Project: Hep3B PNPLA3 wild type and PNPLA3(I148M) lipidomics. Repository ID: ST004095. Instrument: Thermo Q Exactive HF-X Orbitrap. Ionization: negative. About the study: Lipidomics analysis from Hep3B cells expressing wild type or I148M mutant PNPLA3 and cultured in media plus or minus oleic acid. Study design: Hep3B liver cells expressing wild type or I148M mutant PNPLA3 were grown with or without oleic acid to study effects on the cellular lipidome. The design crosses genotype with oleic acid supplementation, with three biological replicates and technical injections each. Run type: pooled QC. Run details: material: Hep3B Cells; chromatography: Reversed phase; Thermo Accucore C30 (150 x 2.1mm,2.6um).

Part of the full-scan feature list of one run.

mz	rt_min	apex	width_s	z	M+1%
353.1426	3.61	7.0e4	13	1	24
384.9351	3.63	2.3e5	31	-	-
253.2171	3.64	7.4e4	13	1	20
303.2329	3.73	1.7e5	10	1	18
443.2624	3.77	6.5e4	13	1	23
375.2750	3.78	4.0e4	9	-	-
694.4302	3.80	1.3e5	23	1	42
214.4137	3.81	4.0e4	8	-	-
720.4459	3.84	7.7e4	22	-	-
348.9539	3.87	5.8e4	24	-	-
497.2908	3.90	1.3e5	7	1	35
611.2837	3.92	8.9e4	13	-	-
568.1179	3.92	4.2e4	6	-	-
1092.7268	3.93	5.5e4	4	-	-
359.0707	3.93	4.6e4	23	-	-
470.2813	3.95	9.4e4	14	-	-
704.3368	3.95	8.3e4	9	1	44
280.9830	3.95	3.9e4	31	-	-
636.3494	3.96	3.0e5	12	1	36
214.4128	3.96	9.3e4	15	-	-
772.3243	3.96	6.0e4	10	-	-
632.3930	3.96	5.7e4	19	-	-
473.2825	3.96	4.5e4	13	-	-
721.4488	3.96	4.2e4	16	-	-
391.2619	3.98	6.8e4	14	-	-
1091.7245	3.98	6.5e4	7	-	-
698.3198	3.98	6.3e4	12	-	-
344.9788	3.98	6.1e4	23	-	-
329.2482	3.98	5.8e4	7	-	-
231.9853	3.98	5.0e4	21	-	-
469.2779	3.99	3.6e5	15	-	-
548.2969	3.99	2.1e5	6	1	29
293.1756	3.99	1.4e5	12	-	-
283.2643	3.99	9.7e4	7	-	-
429.2823	3.99	9.0e4	7	-	-
455.2821	3.99	8.5e4	7	-	-
1004.6767	3.99	7.6e4	6	-	-
616.2839	3.99	7.1e4	7	-	-
207.0882	3.99	5.7e4	24	-	-
239.0921	3.99	5.4e4	11	-	-
513.2848	3.99	4.5e4	15	-	-
262.0746	3.99	4.3e4	9	-	-
236.1051	3.99	4.3e4	11	-	-
221.1543	3.99	4.1e4	14	-	-
279.2328	4.01	6.3e4	9	-	-
1003.6723	4.01	6.1e4	6	-	-
212.9787	4.02	3.5e5	33	-	-
264.9342	4.02	7.1e4	22	-	-
407.1685	4.02	5.9e4	10	-	-
430.0688	4.02	4.6e4	15	-	-
610.2666	4.02	4.4e4	7	-	-
299.9188	4.04	1.0e5	21	-	-
348.9538	4.04	6.7e4	9	-	-
368.9613	4.04	6.4e4	31	-	-
227.9815	4.04	4.1e4	28	-	-
212.9645	4.15	4.0e4	71	-	-
828.4057	4.26	5.4e4	17	1	55
510.2109	4.47	4.4e4	12	1	31
396.2178	4.48	6.6e4	13	1	35
441.2029	4.64	7.8e4	9	1	28
552.3672	4.65	6.1e4	19	1	36
464.3144	4.75	2.1e5	8	1	27
466.3302	4.87	4.9e4	9	1	32
582.3776	4.89	1.3e5	14	1	36
554.3829	4.89	6.6e4	19	1	32
299.2590	4.92	6.6e4	8	1	25
494.3253	4.97	6.3e4	8	1	25
231.9313	5.09	3.1e5	4	-	-
222.8778	5.09	7.3e4	64	-	-
216.8792	5.09	4.8e4	16	-	-
635.4165	5.10	8.2e4	14	1	39
400.1557	5.17	5.1e4	12	-	-
355.1582	5.18	1.1e5	12	-	-
255.2328	5.23	2.2e5	7	1	23
371.1532	5.23	4.4e4	8	-	-
333.0952	5.24	5.8e4	17	-	-
301.2384	5.24	4.9e4	4	-	-
588.8975	5.27	5.5e4	20	-	-
214.4178	5.29	7.7e4	16	-	-
294.1792	5.29	5.4e4	16	-	-
830.5957	5.29	4.2e4	15	-	-
795.6354	5.31	1.3e5	20	1	29
210.8836	5.32	1.1e5	23	-	-
862.5944	5.32	5.6e4	15	-	-
215.1284	5.32	5.5e4	14	-	-
486.9968	5.32	5.4e4	18	-	-
311.2227	5.32	4.6e4	21	-	-
424.9117	5.32	4.5e4	13	-	-
319.1158	5.32	4.2e4	17	-	-
474.2858	5.34	5.8e4	16	-	-
328.2574	5.34	5.4e4	10	-	-
249.0344	5.34	4.7e4	18	-	-
530.8669	5.34	4.7e4	13	-	-
242.1758	5.34	4.4e4	20	-	-
723.6267	5.34	4.2e4	13	-	-
362.9416	5.35	7.6e4	10	-	-
650.8684	5.35	5.2e4	17	-	-
744.6367	5.35	4.7e4	10	-	-
534.8874	5.35	4.2e4	9	-	-
811.5820	5.37	2.0e5	21	1	57
766.6212	5.37	6.6e4	14	1	61
618.8510	5.37	6.3e4	13	-	-
758.5876	5.37	5.5e4	20	-	-
791.6131	5.37	5.2e4	11	1	44
327.2539	5.38	3.1e5	11	-	-
368.9614	5.38	1.2e5	24	-	-
508.8757	5.38	9.8e4	12	-	-
214.4157	5.38	9.8e4	10	-	-
207.0883	5.38	8.5e4	20	-	-
829.5923	5.38	7.9e4	14	-	-
239.0922	5.38	5.5e4	17	-	-
644.8509	5.38	5.5e4	13	-	-
517.1483	5.38	5.3e4	7	-	-
806.6019	5.38	5.2e4	13	-	-
686.8383	5.38	4.6e4	13	-	-
285.2071	5.38	4.5e4	20	-	-
242.9945	5.38	4.2e4	9	-	-
527.3377	5.38	4.0e4	14	-	-
212.9788	5.40	3.3e5	42	-	-
316.9477	5.40	3.1e5	15	-	-
293.1758	5.40	2.7e5	16	-	-
264.9343	5.40	1.8e5	15	-	-
473.2824	5.40	1.8e5	16	-	-
446.9055	5.40	1.8e5	13	-	-
514.8927	5.40	1.6e5	15	-	-
452.9226	5.40	1.3e5	14	-	-
349.2360	5.40	1.1e5	10	-	-
294.9503	5.40	1.1e5	13	-	-
304.9139	5.40	1.1e5	12	-	-
300.9747	5.40	1.0e5	14	-	-
348.9539	5.40	7.5e4	17	-	-
288.9363	5.40	7.4e4	8	-	-
313.2384	5.40	6.6e4	20	-	-
550.8635	5.40	6.6e4	8	-	-
409.3110	5.40	6.4e4	16	-	-
498.9174	5.40	6.3e4	14	-	-
269.2122	5.40	6.2e4	17	-	-
760.5856	5.40	6.0e4	20	-	-
462.8794	5.40	4.6e4	15	-	-
598.8547	5.40	4.5e4	13	-	-
243.1599	5.40	4.0e4	17	-	-
381.1738	5.41	3.6e5	10	1	29
271.0159	5.41	3.1e5	27	-	-
742.6320	5.41	2.8e5	20	1	38
735.5816	5.41	2.8e5	19	1	43
242.9432	5.41	2.2e5	16	-	-
378.9183	5.41	2.1e5	14	-	-
743.5948	5.41	2.0e5	13	1	46
563.5045	5.41	2.0e5	6	1	31
481.3321	5.41	1.6e5	15	1	35
310.9310	5.41	1.6e5	17	-	-
357.2799	5.41	1.4e5	7	1	38
582.8801	5.41	1.1e5	13	-	-
440.8885	5.41	1.1e5	16	-	-
417.2237	5.41	7.0e4	12	-	-
221.1543	5.41	6.9e4	17	-	-
299.9190	5.41	6.3e4	27	-	-
492.8992	5.41	6.1e4	10	-	-
430.9291	5.41	5.8e4	14	-	-
637.4320	5.41	5.5e4	7	-	-
482.8768	5.41	5.4e4	11	-	-
394.8915	5.41	5.2e4	8	-	-
662.4217	5.41	4.8e4	7	-	-
466.9001	5.41	4.4e4	7	-	-
329.2333	5.41	4.4e4	9	-	-
229.1441	5.41	4.4e4	19	-	-
302.8294	5.41	4.3e4	15	-	-
204.9700	5.41	4.2e4	15	-	-
699.6033	5.41	4.2e4	10	-	-
397.1685	5.43	2.6e5	8	1	24
839.6186	5.43	1.5e5	17	1	65
426.1716	5.43	1.4e5	12	-	-
816.6076	5.43	1.0e5	18	-	-
715.6131	5.43	8.7e4	20	-	-
214.4193	5.43	7.9e4	4	-	-
372.9013	5.43	7.2e4	12	-	-
576.8631	5.43	6.6e4	17	-	-
236.1051	5.43	6.4e4	14	-	-
385.9385	5.43	6.3e4	18	-	-
407.1687	5.43	6.1e4	20	-	-
400.9089	5.43	5.5e4	15	-	-
533.1433	5.43	4.9e4	12	-	-
560.8871	5.43	3.9e4	15	-	-
520.9097	5.44	9.9e4	20	-	-
344.9789	5.44	5.7e4	24	-	-
300.0964	5.87	2.0e5	232	-	-
533.2920	5.89	5.7e4	7	1	25
210.9687	5.90	5.3e4	92	-	-
622.4090	5.95	5.6e4	20	-	-
534.3565	6.00	1.7e5	8	1	29
596.3934	6.01	1.3e5	18	-	-
508.3407	6.03	1.9e5	8	1	27
597.3967	6.06	4.3e4	15	1	34
859.5874	6.15	1.7e5	15	1	58
760.5854	6.16	4.4e4	31	1	44
811.5821	6.18	8.3e4	24	1	54
764.6069	6.19	8.0e4	30	-	-
314.1122	6.19	6.9e4	98	1	22
839.6185	6.19	5.3e4	15	1	65
446.3763	6.21	8.0e4	11	1	40
715.6128	6.21	6.2e4	14	1	48
742.6321	6.22	1.4e5	31	1	59
793.6291	6.24	3.6e5	15	1	49
797.1665	6.36	4.0e4	6	1	44
744.5981	6.46	4.2e4	27	-	-
738.5826	6.49	4.5e4	36	-	-
760.5856	6.55	6.1e4	48	-	-
327.2904	6.78	4.0e4	7	-	-
494.3626	6.83	8.0e4	11	1	31
582.4137	6.89	5.7e4	19	1	43
839.4873	6.96	1.9e5	7	1	54
582.8804	7.02	4.9e4	22	-	-
743.6356	7.04	9.9e4	44	-	-
300.9752	7.04	5.4e4	13	-	-
821.6609	7.04	4.2e4	8	-	-
520.9099	7.05	1.4e5	11	-	-
758.5873	7.05	4.5e4	9	1	68
316.9476	7.07	1.2e5	12	-	-
446.9055	7.07	7.8e4	16	-	-
304.9139	7.07	4.3e4	109	-	-
829.5926	7.07	4.3e4	9	1	75
735.5819	7.08	2.5e5	46	1	45
742.6320	7.08	1.8e5	45	-	-
839.6185	7.08	1.6e5	9	1	59
283.2642	7.08	1.6e5	5	1	19
841.6276	7.08	1.5e5	8	1	55
815.4872	7.08	1.5e5	6	1	45
812.5856	7.08	1.0e5	10	-	-
743.5947	7.08	8.3e4	46	-	-
473.2822	7.08	7.8e4	4	-	-
383.1895	7.08	7.1e4	10	1	35
399.1842	7.08	7.1e4	7	-	-
773.6415	7.08	5.5e4	20	1	59
481.3322	7.08	5.3e4	6	-	-
280.9828	7.08	4.6e4	10	-	-
407.1685	7.08	4.3e4	11	-	-
508.8756	7.08	4.3e4	8	-	-
232.9863	7.10	2.3e5	13	-	-
309.2797	7.10	1.9e5	5	1	15
409.3110	7.10	8.2e4	18	-	-
514.8928	7.10	7.8e4	10	-	-
310.9310	7.10	7.7e4	21	-	-
715.6133	7.10	7.5e4	40	-	-
452.9224	7.10	7.3e4	10	-	-
576.8632	7.10	4.3e4	11	-	-
368.9613	7.11	1.1e5	12	-	-
789.5284	7.11	7.7e4	7	1	60
242.9943	7.13	4.8e4	10	-	-
789.4722	7.20	4.1e4	6	1	57
593.4059	7.23	9.6e4	8	1	50
661.4396	7.32	8.8e4	6	1	59
691.5034	7.32	6.9e4	12	-	-
765.4714	7.35	2.3e5	6	1	51
803.1972	7.37	4.9e4	5	1	72
872.1846	7.37	4.1e4	6	-	-
873.1833	7.39	5.0e4	5	-	-
871.1840	7.39	4.6e4	6	-	-
227.0921	7.40	4.1e4	17	-	-
212.9104	7.41	1.8e5	153	-	-
221.8784	7.41	6.4e4	118	-	-
348.9540	7.41	6.0e4	27	-	-
995.4594	7.43	5.5e4	5	-	-
407.1688	7.43	4.7e4	9	-	-
773.6417	7.43	4.1e4	33	-	-
933.4898	7.44	3.1e5	6	1	51
860.5913	7.44	2.4e5	18	1	40
841.6280	7.44	1.2e5	10	1	71
839.6186	7.44	1.2e5	10	1	64
1001.4774	7.44	1.1e5	7	1	48
299.9187	7.44	1.0e5	13	-	-
1069.4635	7.44	7.5e4	5	1	53
1063.4459	7.44	6.3e4	5	-	-
1137.4503	7.44	4.6e4	5	-	-
430.0689	7.44	4.2e4	9	-	-
811.5824	7.46	2.0e5	11	-	-
329.0325	7.46	1.8e5	185	-	-
214.4205	7.46	1.0e5	6	-	-
210.9687	7.46	5.5e4	88	-	-
227.9815	7.48	4.4e4	26	-	-
651.4436	7.52	4.4e4	14	-	-
562.3876	7.54	3.4e5	7	1	35
650.4403	7.57	1.1e5	17	-	-
506.3617	7.57	4.1e4	9	1	52
717.5191	7.58	1.8e5	13	1	51
694.4668	7.65	7.1e4	15	1	50
624.4246	7.66	4.7e4	13	-	-
804.5761	7.66	4.2e4	27	-	-
536.3720	7.69	3.6e5	7	1	31
717.4718	7.78	1.2e5	16	1	36
843.5185	7.87	2.0e5	7	1	65
222.8778	8.07	1.4e5	123	-	-
743.4874	8.10	1.5e5	26	-	-
705.5191	8.10	1.3e5	13	-	-
901.5456	8.12	5.3e4	5	1	54
767.4878	8.15	6.0e4	7	1	58
837.5296	8.15	4.2e4	6	1	63
829.4880	8.16	1.2e5	6	1	43
706.5229	8.16	5.2e4	12	-	-
219.8782	8.20	9.5e4	124	-	-
216.8792	8.20	9.0e4	120	-	-
224.8799	8.20	6.5e4	45	-	-
804.5767	8.20	6.4e4	4	-	-
843.5182	8.23	3.6e5	11	1	50
866.5552	8.23	4.9e4	16	1	61
214.4233	8.23	4.1e4	28	-	-
842.5556	8.26	1.5e5	19	1	51
744.4897	8.27	6.7e4	28	-	-
735.5303	8.30	4.7e4	10	-	-
754.5032	8.32	5.8e4	11	1	42
228.9054	8.33	2.8e5	104	-	-
691.4551	8.33	9.3e4	8	1	36
690.4506	8.33	8.9e4	6	-	-
731.4885	8.33	6.5e4	17	1	54
896.5453	8.33	4.9e4	13	1	78
855.5032	8.35	3.3e5	5	1	53
763.5610	8.35	1.0e5	16	1	57
868.5703	8.35	6.6e4	33	-	-
1082.6475	8.36	4.1e4	9	1	51
721.4861	8.38	4.1e4	29	-	-
1269.7315	8.39	9.8e4	7	1	81
780.5185	8.39	8.4e4	18	-	-
820.5707	8.42	6.3e4	16	-	-
804.5187	8.42	5.3e4	9	-	-
781.5236	8.44	4.1e4	12	-	-
732.5388	8.44	4.0e4	26	-	-
520.3771	8.47	2.0e5	10	1	33
945.2022	8.48	8.9e4	5	1	57
678.4508	8.48	4.1e4	5	-	-
1040.6378	8.50	1.6e5	7	1	54
731.5343	8.50	9.8e4	21	-	-
920.5953	8.50	9.5e4	6	1	52
864.5009	8.50	5.0e4	13	1	52
764.4986	8.50	4.6e4	6	1	53
492.3821	8.50	4.3e4	7	-	-
355.3218	8.53	5.9e4	7	1	38
717.4718	8.55	1.3e5	8	1	39
212.9644	8.55	4.9e4	103	-	-
761.5455	8.56	2.8e5	8	1	42
805.4874	8.59	1.0e5	5	1	40
550.3878	8.59	5.8e4	6	-	-
869.5335	8.64	3.2e5	7	1	49
522.3930	8.64	7.3e4	15	-	-
693.4710	8.65	1.2e5	5	1	37
901.5442	8.65	7.0e4	5	1	62
718.5742	8.67	1.9e5	26	1	60
872.5439	8.67	1.0e5	10	1	66
666.4504	8.68	1.5e5	7	1	50
757.5019	8.68	6.4e4	15	-	-
691.5548	8.68	6.1e4	17	-	-
774.5203	8.68	4.8e4	10	-	-
297.0590	8.68	4.8e4	88	-	-
594.4351	8.68	4.8e4	5	-	-
549.4160	8.71	3.5e5	6	1	35
861.4899	8.71	1.1e5	8	1	62
929.4770	8.71	4.2e4	5	-	-
1167.7000	8.73	2.0e5	6	1	63
890.5172	8.73	9.7e4	20	-	-
802.4644	8.73	9.3e4	7	-	-
430.0689	8.73	7.6e4	53	-	-
784.4915	8.73	6.6e4	10	-	-
831.5093	8.73	6.5e4	5	-	-
226.9654	8.73	5.7e4	15	-	-
218.8775	8.73	5.4e4	67	-	-
204.9700	8.73	5.0e4	11	-	-
771.5775	8.74	2.0e5	13	-	-
610.4454	8.74	1.3e5	17	1	43
842.5556	8.74	1.2e5	16	-	-
815.5611	8.74	1.1e5	21	1	62
203.0595	8.74	5.4e4	7	-	-
204.9398	8.74	4.8e4	26	-	-
294.9502	8.76	6.8e4	98	-	-
229.1442	8.76	6.1e4	11	-	-
233.9302	8.77	5.7e4	14	-	-
387.1029	8.77	4.1e4	17	-	-
286.0267	8.79	5.4e4	12	-	-
202.9283	8.79	4.9e4	9	-	-
530.3098	8.79	4.1e4	5	-	-
264.9343	8.80	9.7e4	41	-	-
904.4925	8.80	7.0e4	9	-	-
866.5549	8.80	6.5e4	9	-	-
754.5034	8.80	5.8e4	5	-	-
214.4233	8.82	1.5e5	14	-	-
868.5701	8.82	5.6e4	6	-	-
234.9291	8.82	4.0e4	26	-	-
210.8836	8.83	7.6e4	9	-	-
682.6182	8.83	7.1e4	15	-	-
1640.0408	8.85	1.1e5	9	1	116
839.6180	8.85	1.1e5	16	1	62
1085.4511	8.85	9.4e4	15	-	-
743.6347	8.85	8.9e4	22	-	-
1018.4668	8.85	8.0e4	11	-	-
236.9298	8.85	6.3e4	58	-	-
249.9635	8.86	2.6e5	96	-	-
248.9726	8.86	2.5e5	314	-	-
904.6005	8.86	1.9e5	11	1	60
407.1684	8.86	1.6e5	19	-	-
1023.4806	8.86	1.6e5	11	1	52
743.5950	8.86	1.4e5	9	1	46
829.5917	8.86	1.4e5	10	1	64
949.4754	8.86	1.4e5	12	-	-
